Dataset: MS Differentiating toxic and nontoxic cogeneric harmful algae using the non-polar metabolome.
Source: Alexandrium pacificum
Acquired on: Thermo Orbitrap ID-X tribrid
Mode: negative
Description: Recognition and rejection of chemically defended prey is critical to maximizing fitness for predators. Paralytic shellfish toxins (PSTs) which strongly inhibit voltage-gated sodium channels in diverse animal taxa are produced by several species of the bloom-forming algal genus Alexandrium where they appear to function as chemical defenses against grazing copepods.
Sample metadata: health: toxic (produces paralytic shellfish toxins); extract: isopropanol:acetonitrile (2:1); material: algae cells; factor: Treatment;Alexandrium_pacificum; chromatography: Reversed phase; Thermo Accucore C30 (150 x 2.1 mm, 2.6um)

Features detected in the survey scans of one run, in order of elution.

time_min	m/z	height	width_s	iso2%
0.88	193.816	6.1e5	5	-
0.88	207.837	6.0e5	7	-
0.88	689.403	4.0e5	7	34
0.88	385.223	3.0e5	8	-
0.88	721.403	3.0e5	5	-
0.88	431.148	2.7e5	6	-
0.88	651.411	2.5e5	7	-
0.88	167.834	2.5e5	8	-
0.88	520.350	2.0e5	7	-
0.88	507.238	1.7e5	6	-
0.88	505.222	1.7e5	6	-
0.88	243.756	1.6e5	4	-
0.88	353.160	1.3e5	7	-
0.88	415.197	1.3e5	7	-
0.88	457.200	1.2e5	6	-
0.88	379.176	1.2e5	8	-
0.88	337.166	1.2e5	7	-
0.88	319.155	1.1e5	7	-
0.88	201.113	1.1e5	4	-
0.88	633.368	1.1e5	2	-
0.88	395.148	1.0e5	7	-
0.89	205.840	7.1e5	7	-
0.89	606.264	4.5e5	4	78
0.89	719.406	3.5e5	12	-
0.89	257.820	3.3e5	4	-
0.89	350.126	3.1e5	9	-
0.89	255.823	3.1e5	6	-
0.89	604.333	2.3e5	7	-
0.89	661.338	2.0e5	19	-
0.89	1009.705	1.7e5	5	-
0.89	195.103	1.6e5	7	-
0.89	680.378	1.5e5	5	-
0.89	221.118	1.5e5	9	-
0.89	641.382	1.5e5	4	-
0.89	489.227	1.2e5	7	-
0.89	493.185	1.2e5	6	-
0.89	299.150	1.2e5	6	-
0.89	357.191	1.2e5	5	-
0.89	345.155	1.1e5	8	-
0.89	491.242	1.1e5	4	-
0.89	437.231	1.1e5	4	-
0.89	209.085	1.1e5	5	-
0.89	343.176	1.1e5	6	-
0.89	467.206	1.0e5	7	-
0.89	429.213	1.0e5	9	-
0.90	288.937	2.9e5	15	-
0.90	242.177	2.5e5	6	-
0.90	855.511	1.4e5	8	-
0.90	439.190	1.1e5	6	-
0.90	163.897	1.8e5	12	-
0.90	1522.999	1.7e5	6	49
0.90	399.166	1.4e5	7	-
0.90	219.846	1.4e5	6	-
0.90	767.406	1.4e5	8	-
0.90	449.218	1.1e5	8	-
0.90	747.469	1.1e5	6	-
0.91	385.165	2.2e5	8	-
0.91	560.299	1.8e5	10	-
0.91	642.308	1.5e5	6	-
0.91	263.129	1.3e5	10	-
0.91	443.229	1.1e5	7	-
0.91	722.406	1.1e5	12	-
0.91	399.202	1.1e5	4	-
0.91	415.161	1.1e5	5	-
0.91	710.455	1.0e5	10	-
0.92	174.956	7.0e5	23	-
0.92	383.153	1.9e5	9	-
0.92	423.185	1.6e5	9	-
0.92	246.960	1.2e5	12	-
0.93	159.975	2.3e5	42	-
0.93	173.926	2.0e5	29	-
0.93	707.343	1.9e5	17	-
0.93	431.171	1.6e5	4	-
0.93	189.008	1.2e5	10	-
0.94	449.150	6.7e5	8	-
0.94	688.326	5.9e5	3	-
0.94	843.467	1.7e5	4	-
0.94	571.275	1.2e5	8	-
0.94	751.339	1.1e5	8	-
0.95	221.082	5.4e5	6	-
0.95	387.184	1.7e5	5	-
0.95	798.465	1.6e5	3	-
0.95	269.122	1.5e5	8	-
0.95	273.081	1.4e5	9	-
0.95	341.197	1.3e5	12	-
0.95	570.328	1.1e5	11	-
0.96	767.459	3.6e5	11	-
0.96	809.496	1.4e5	4	-
0.96	691.442	1.3e5	12	-
0.97	748.428	2.3e5	6	-
0.97	776.499	1.8e5	5	-
0.97	589.286	1.4e5	8	-
0.97	914.531	1.1e5	5	-
0.97	674.274	1.1e5	4	-
0.98	632.365	4.2e5	6	-
0.98	687.180	4.0e5	8	79
0.98	807.436	3.4e5	11	-
0.98	651.203	2.5e5	8	74
0.98	684.306	2.0e5	11	-
0.98	415.307	1.8e5	9	-
0.98	325.202	1.6e5	12	-
0.98	587.270	1.4e5	8	-
0.98	722.334	1.3e5	9	-
0.98	669.360	1.2e5	6	-
0.98	487.211	1.1e5	12	-
0.99	684.327	6.7e5	8	-
0.99	662.240	5.6e5	8	33
0.99	1093.762	2.4e5	4	29
0.99	1089.661	2.2e5	3	-
0.99	644.274	1.9e5	6	-
0.99	720.410	1.6e5	12	-
0.99	691.174	1.3e5	6	-
0.99	285.207	1.2e5	13	-
0.99	512.961	1.2e5	3	-
0.99	243.161	1.1e5	8	-
1.00	684.433	5.8e5	13	44
1.00	685.426	4.9e5	12	-
1.00	761.446	1.8e5	11	-
1.00	235.134	1.8e5	8	-
1.00	1127.724	1.4e5	3	-
1.00	271.192	1.4e5	9	-
1.00	964.546	1.1e5	8	-
1.01	535.232	1.4e5	4	-
1.01	1101.708	1.4e5	3	-
1.01	305.176	1.2e5	11	-
1.01	647.453	1.1e5	8	-
1.01	311.187	2.3e5	11	-
1.01	191.108	1.5e5	7	-
1.01	327.218	1.4e5	12	-
1.03	457.281	1.9e5	12	-
1.03	1009.705	1.9e5	6	29
1.03	464.287	1.7e5	7	-
1.03	445.245	1.2e5	18	-
1.04	437.201	3.2e5	11	-
1.05	638.354	1.9e5	22	-
1.06	420.251	3.7e5	8	-
1.06	1166.654	2.6e5	6	-
1.06	488.239	1.6e5	8	-
1.06	374.245	1.4e5	7	-
1.06	257.176	1.2e5	9	-
1.07	1113.708	7.0e5	10	27
1.07	652.319	4.9e5	11	10
1.07	769.316	2.3e5	6	-
1.07	655.338	1.6e5	6	-
1.07	1158.622	1.5e5	6	-
1.07	622.359	1.3e5	9	-
1.07	723.326	1.1e5	4	-
1.08	642.290	6.6e5	10	37
1.08	720.307	2.6e5	7	-
1.08	1067.702	2.6e5	12	32
1.08	645.309	2.1e5	9	53
1.08	283.192	1.9e5	10	-
1.09	425.218	1.2e5	12	-
1.10	493.318	4.0e5	9	-
1.10	170.833	3.8e5	4	-
1.11	808.494	4.4e5	8	-
1.11	293.176	4.1e5	9	-
1.11	714.352	1.1e5	9	-
1.12	797.461	2.7e5	8	36
1.12	535.232	1.3e5	3	-
1.14	421.155	2.3e5	8	-
1.14	239.129	1.4e5	5	-
1.14	921.468	1.4e5	6	-
1.14	337.238	2.6e5	10	-
1.14	427.234	1.4e5	12	-
1.15	719.340	3.9e5	6	-
1.15	1127.724	1.4e5	10	28
1.15	708.308	1.2e5	8	-
1.16	525.239	1.9e5	11	-
1.16	297.207	1.3e5	19	-
1.17	200.859	1.5e5	12	-
1.17	242.083	1.1e5	8	-
1.17	269.130	1.1e5	7	-
1.18	341.233	1.9e5	13	-
1.18	174.827	1.1e5	15	-
1.19	499.172	6.0e5	8	-
1.19	168.836	4.6e5	16	-
1.19	173.435	1.1e5	8	-
1.20	174.829	2.0e5	12	-
1.20	677.281	1.2e5	11	59
1.22	801.288	3.2e5	7	12
1.22	707.305	2.6e5	9	-
1.22	687.310	2.3e5	5	-
1.23	684.342	4.6e5	9	10
1.23	570.364	2.3e5	7	-
1.23	671.328	1.6e5	8	-
1.23	709.302	1.1e5	8	-
1.24	325.202	1.8e5	11	-
1.24	367.249	1.6e5	13	-
1.24	1391.686	1.4e5	4	-
1.24	395.199	1.4e5	6	-
1.25	339.217	1.8e5	8	-
1.25	785.321	1.6e5	9	-
1.25	1167.655	1.2e5	2	-
1.26	289.181	1.3e5	12	-
1.26	413.255	1.3e5	17	-
1.26	710.324	4.0e5	9	-
1.26	429.250	2.9e5	7	-
1.26	359.222	1.9e5	15	-
1.26	684.306	1.9e5	11	-
